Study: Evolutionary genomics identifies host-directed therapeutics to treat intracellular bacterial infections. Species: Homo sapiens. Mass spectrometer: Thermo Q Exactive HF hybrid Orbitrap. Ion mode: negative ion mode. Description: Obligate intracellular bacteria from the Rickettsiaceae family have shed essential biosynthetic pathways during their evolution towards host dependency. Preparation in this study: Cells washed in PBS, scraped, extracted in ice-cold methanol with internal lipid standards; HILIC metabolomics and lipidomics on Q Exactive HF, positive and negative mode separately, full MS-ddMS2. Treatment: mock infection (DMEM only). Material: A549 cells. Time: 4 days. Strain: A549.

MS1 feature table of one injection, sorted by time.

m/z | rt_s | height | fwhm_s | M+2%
915.7247 | 642 | 2.2e5 | 8 | -
942.7424 | 642 | 4.0e5 | 8 | -
445.2218 | 642 | 1.9e5 | 34 | -
968.7577 | 643 | 4.8e5 | 11 | -
674.4857 | 643 | 2.0e5 | 18 | -
232.9244 | 643 | 2.8e5 | 10 | -
941.7387 | 643 | 2.7e5 | 4 | -
399.1902 | 644 | 2.7e5 | 10 | -
409.2450 | 644 | 2.6e5 | 13 | -
671.4669 | 644 | 2.2e5 | 39 | -
284.9905 | 645 | 2.2e5 | 13 | -
892.7282 | 646 | 3.4e5 | 9 | -
865.7079 | 646 | 1.8e5 | 6 | 52
699.4983 | 646 | 2.6e5 | 37 | -
901.7526 | 647 | 3.2e5 | 6 | -
893.7263 | 647 | 2.6e5 | 8 | -
995.7754 | 647 | 2.4e5 | 19 | -
407.2835 | 647 | 2.4e5 | 9 | -
421.2995 | 647 | 3.1e5 | 9 | -
967.7543 | 647 | 2.4e5 | 17 | -
268.1169 | 647 | 2.0e5 | 14 | -
1020.7877 | 648 | 1.9e5 | 16 | 35
994.7735 | 648 | 3.6e5 | 18 | -
244.0646 | 649 | 5.6e5 | 13 | -
673.4823 | 649 | 4.2e5 | 87 | -
1137.9527 | 649 | 2.7e5 | 6 | -
891.7249 | 650 | 3.5e5 | 9 | -
917.7410 | 650 | 2.8e5 | 10 | -
1123.9377 | 650 | 2.1e5 | 7 | -
918.7435 | 650 | 5.7e5 | 10 | 19
379.1566 | 651 | 4.5e5 | 121 | -
1111.9376 | 651 | 2.7e5 | 5 | -
1097.9222 | 651 | 2.0e5 | 5 | -
944.7576 | 653 | 4.1e5 | 16 | -
832.6602 | 655 | 2.0e5 | 12 | -
945.7597 | 656 | 2.9e5 | 15 | -
923.7945 | 656 | 2.8e5 | 6 | -
937.8101 | 656 | 3.9e5 | 5 | 21
405.2237 | 656 | 2.0e5 | 18 | -
924.7977 | 657 | 2.0e5 | 5 | -
393.1720 | 658 | 3.9e5 | 19 | -
892.6830 | 659 | 8.4e5 | 70 | -
831.6580 | 659 | 2.8e5 | 39 | -
879.6673 | 660 | 2.3e5 | 24 | -
410.1618 | 660 | 2.3e5 | 16 | -
419.2393 | 660 | 2.2e5 | 19 | -
970.7734 | 661 | 5.3e5 | 10 | -
943.7529 | 661 | 2.5e5 | 13 | -
396.1461 | 662 | 2.6e5 | 16 | -
243.9530 | 662 | 2.2e5 | 15 | -
877.6651 | 662 | 5.4e5 | 78 | -
407.1875 | 663 | 3.2e5 | 23 | -
997.7914 | 663 | 2.8e5 | 10 | -
952.7632 | 664 | 2.8e5 | 6 | 33
926.7476 | 664 | 1.9e5 | 5 | -
996.7889 | 665 | 3.7e5 | 10 | -
891.6805 | 665 | 1.2e6 | 71 | -
1022.8044 | 666 | 2.7e5 | 9 | -
378.1536 | 667 | 1.5e6 | 18 | -
374.2734 | 667 | 2.2e5 | 20 | -
399.1901 | 668 | 3.0e5 | 9 | -
291.0076 | 668 | 8.8e5 | 13 | -
893.7381 | 668 | 3.3e5 | 7 | -
434.9810 | 668 | 1.9e5 | 7 | -
373.0106 | 669 | 1.2e6 | 12 | -
358.9951 | 669 | 1.1e6 | 14 | -
375.1791 | 669 | 6.0e5 | 16 | -
387.0265 | 669 | 3.6e5 | 10 | -
305.0233 | 669 | 4.1e5 | 11 | -
359.1535 | 669 | 2.6e5 | 9 | -
234.9756 | 669 | 2.4e5 | 13 | -
244.0646 | 670 | 7.6e5 | 8 | -
929.7843 | 670 | 5.1e5 | 6 | 28
903.7682 | 670 | 3.4e5 | 5 | -
268.1167 | 670 | 2.9e5 | 9 | -
230.0487 | 670 | 2.5e5 | 7 | -
323.2204 | 670 | 5.9e5 | 14 | -
338.1973 | 670 | 3.3e5 | 9 | -
894.7426 | 670 | 2.4e5 | 8 | -
440.2840 | 670 | 2.1e5 | 6 | -
358.1514 | 671 | 9.8e5 | 116 | -
365.2674 | 671 | 8.6e5 | 46 | -
226.0902 | 671 | 4.6e5 | 9 | -
921.7594 | 671 | 4.5e5 | 7 | 18
531.4696 | 671 | 4.2e5 | 9 | -
426.9823 | 671 | 3.4e5 | 12 | -
262.9762 | 671 | 2.7e5 | 9 | -
407.2835 | 671 | 2.7e5 | 8 | -
232.9244 | 671 | 2.6e5 | 9 | -
469.2660 | 671 | 2.4e5 | 11 | -
468.3151 | 671 | 2.2e5 | 6 | -
284.9905 | 671 | 2.2e5 | 12 | -
478.2270 | 671 | 1.9e5 | 10 | -
310.2024 | 671 | 1.1e6 | 9 | -
337.2363 | 671 | 8.9e5 | 25 | -
344.9792 | 671 | 7.0e5 | 11 | -
947.7761 | 671 | 5.5e5 | 9 | -
919.7560 | 671 | 4.7e5 | 8 | -
421.2994 | 671 | 4.0e5 | 7 | -
262.0209 | 671 | 3.2e5 | 10 | -
